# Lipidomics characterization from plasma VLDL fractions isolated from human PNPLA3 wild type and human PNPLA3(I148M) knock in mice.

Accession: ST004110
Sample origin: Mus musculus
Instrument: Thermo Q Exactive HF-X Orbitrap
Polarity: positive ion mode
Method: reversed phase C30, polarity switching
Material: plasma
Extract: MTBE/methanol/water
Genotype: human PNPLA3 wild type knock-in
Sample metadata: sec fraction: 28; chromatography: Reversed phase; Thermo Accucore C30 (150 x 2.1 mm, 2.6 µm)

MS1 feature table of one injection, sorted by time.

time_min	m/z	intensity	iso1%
14.29	257.125	2.5e5	-
14.29	408.308	2.5e5	-
14.29	284.295	2.5e5	-
14.29	205.130	2.4e5	-
14.29	299.183	2.3e5	-
14.29	474.390	2.3e5	-
14.29	251.112	2.2e5	-
14.29	255.085	2.2e5	-
14.29	251.186	2.1e5	-
14.29	231.145	2.0e5	-
14.29	203.139	1.9e5	-
14.31	859.604	5.0e5	-
14.31	208.119	3.1e5	-
14.31	246.128	3.0e5	-
14.31	293.233	1.9e5	-
14.31	223.192	1.9e5	-
14.32	634.541	5.5e5	-
14.32	281.135	3.2e5	-
14.32	360.181	2.8e5	-
14.32	679.635	1.8e5	-
14.34	796.584	1.1e6	91
14.35	702.543	8.0e5	-
14.35	968.560	3.6e5	78
14.36	848.559	1.2e6	-
14.38	829.574	9.8e5	131
14.38	770.607	8.1e5	-
14.38	811.463	5.7e5	-
14.38	527.435	3.6e5	-
14.38	895.556	3.6e5	-
14.38	700.608	3.0e5	-
14.38	203.399	2.8e5	-
14.38	275.118	2.7e5	-
14.39	854.638	8.6e5	58
14.39	224.794	7.5e5	-
14.39	811.416	5.3e5	-
14.39	809.760	3.9e5	-
14.39	498.401	2.8e5	-
14.41	833.086	1.2e6	34
14.41	810.462	1.0e6	95
14.41	810.435	8.0e5	89
14.41	281.136	2.4e5	-
14.41	482.807	2.4e5	-
14.41	395.352	2.4e5	-
14.42	227.070	8.7e5	-
14.42	810.168	8.1e5	-
14.42	810.742	7.8e5	-
14.42	900.571	6.5e5	-
14.42	849.560	5.9e5	-
14.42	556.442	4.5e5	-
14.42	948.642	3.9e5	-
14.42	797.627	3.7e5	-
14.42	811.770	3.5e5	-
14.42	208.142	2.7e5	-
14.42	208.147	2.1e5	-
14.44	629.551	4.8e5	-
14.45	718.538	9.5e5	35
14.45	279.254	4.3e5	-
14.45	681.484	4.0e5	-
14.45	667.614	2.6e5	-
14.47	858.599	6.7e5	47
14.47	796.622	5.9e5	-
14.47	901.573	3.1e5	-
14.47	746.563	2.7e5	-
14.47	665.599	2.2e5	-
14.47	761.689	2.1e5	-
14.48	894.553	5.7e5	-
14.48	537.536	4.9e5	-
14.48	750.544	4.3e5	-
14.48	343.173	4.0e5	-
14.48	658.597	3.5e5	-
14.48	303.180	2.7e5	-
14.48	439.383	2.5e5	-
14.48	204.098	2.2e5	-
14.49	253.166	4.2e5	-
14.49	261.066	4.0e5	-
14.49	683.658	3.9e5	-
14.49	214.217	3.9e5	-
14.49	261.110	3.0e5	-
14.49	327.250	2.9e5	-
14.49	352.321	2.9e5	-
14.49	284.295	2.9e5	-
14.49	319.172	2.2e5	-
14.49	213.160	1.9e5	-
14.51	745.657	5.2e5	-
14.51	683.609	4.5e5	69
14.51	202.130	4.0e5	-
14.51	337.105	3.4e5	-
14.51	211.133	2.8e5	-
14.51	729.659	2.3e5	-
14.51	206.103	2.1e5	-
14.51	299.183	2.1e5	-
14.52	1068.946	1.0e6	42
14.52	1158.013	8.1e5	91
14.52	1067.945	7.4e5	-
14.52	1041.929	6.8e5	88
14.52	704.634	4.3e5	-
14.52	211.118	3.3e5	-
14.52	332.149	3.3e5	-
14.52	213.135	2.9e5	-
14.52	225.135	2.8e5	-
14.52	571.461	2.7e5	-
14.52	209.140	2.4e5	-
14.52	215.150	2.1e5	-
14.54	1021.832	1.0e6	76
14.54	848.617	1.0e6	55
14.54	774.692	3.8e5	-
14.54	1003.843	3.8e5	-
14.54	1053.929	3.4e5	-
14.54	243.109	2.8e5	-
14.54	371.277	2.7e5	-
14.54	288.253	2.3e5	-
14.54	246.221	2.3e5	-
14.54	205.130	2.2e5	-
14.54	411.351	1.9e5	-
14.55	981.861	7.7e5	-
14.55	744.555	7.7e5	-
14.55	540.448	5.5e5	-
14.55	817.574	5.0e5	67
14.55	998.886	4.8e5	-
14.55	483.409	4.5e5	-
14.55	244.191	4.0e5	-
14.55	245.964	3.7e5	-
14.55	211.192	3.0e5	-
14.55	246.215	3.0e5	-
14.55	736.577	2.5e5	-
14.55	408.368	2.3e5	-
14.57	810.093	8.7e5	35
14.57	748.586	5.1e5	-
14.57	821.084	4.9e5	-
14.58	208.039	2.4e5	-
14.60	982.864	4.5e5	-
14.60	945.571	3.0e5	-
14.61	805.575	1.1e6	92
14.61	839.570	3.5e5	-
14.63	787.023	1.0e6	-
14.63	570.458	8.9e5	-
14.63	224.792	6.8e5	-
14.63	615.487	3.1e5	-
14.64	1190.389	1.1e6	110
14.64	870.553	7.0e5	-
14.64	202.142	3.3e5	-
14.65	824.556	1.2e6	53
14.65	786.736	9.4e5	54
14.65	786.419	9.0e5	-
14.65	793.261	3.6e5	-
14.65	782.608	3.2e5	-
14.65	744.554	2.4e5	-
14.67	876.570	8.3e5	68
14.67	830.637	8.2e5	-
14.67	413.279	7.0e5	-
14.67	787.787	5.2e5	-
14.67	787.197	5.0e5	-
14.67	681.485	4.2e5	-
14.67	785.780	3.5e5	-
14.68	799.601	2.6e5	-
14.70	944.558	3.5e5	-
14.70	826.561	3.2e5	-
14.71	831.641	5.1e5	-
14.71	717.614	2.2e5	-
14.73	790.535	8.4e5	37
14.73	769.595	2.4e5	-
14.73	719.651	1.8e5	-
14.74	924.640	3.8e5	-
14.76	1043.941	4.0e5	73
14.76	684.557	3.8e5	-
14.76	745.694	1.9e5	-
14.76	668.618	1.8e5	-
14.77	773.689	9.3e5	72
14.77	688.521	2.2e5	-
14.77	875.757	2.2e5	-
14.77	791.690	2.0e5	-
14.77	323.146	2.0e5	-
14.79	794.569	3.6e5	68
14.79	761.691	3.1e5	-
14.79	395.351	2.7e5	-
14.79	560.525	2.5e5	-
14.79	254.161	1.8e5	-
14.79	280.097	1.8e5	-
14.79	232.155	1.7e5	-
14.80	745.657	1.1e6	-
14.80	1027.914	8.1e5	73
14.80	269.197	2.1e5	-
14.81	647.560	5.8e5	42
14.81	1042.930	3.5e5	-
14.81	754.617	3.3e5	-
14.81	1068.943	3.2e5	-
14.81	1067.945	2.4e5	-
14.81	726.692	1.8e5	-
14.81	455.378	1.7e5	-
14.83	1041.930	3.2e5	-
14.86	771.640	5.0e5	66
14.86	350.298	2.0e5	-
14.86	327.178	1.7e5	-
14.87	1022.836	2.9e5	55
14.87	716.553	1.9e5	-
14.87	815.717	1.8e5	-
14.89	1069.944	1.7e5	-
14.92	1003.842	2.5e5	-
14.93	766.537	3.7e5	47
14.93	735.638	2.8e5	-
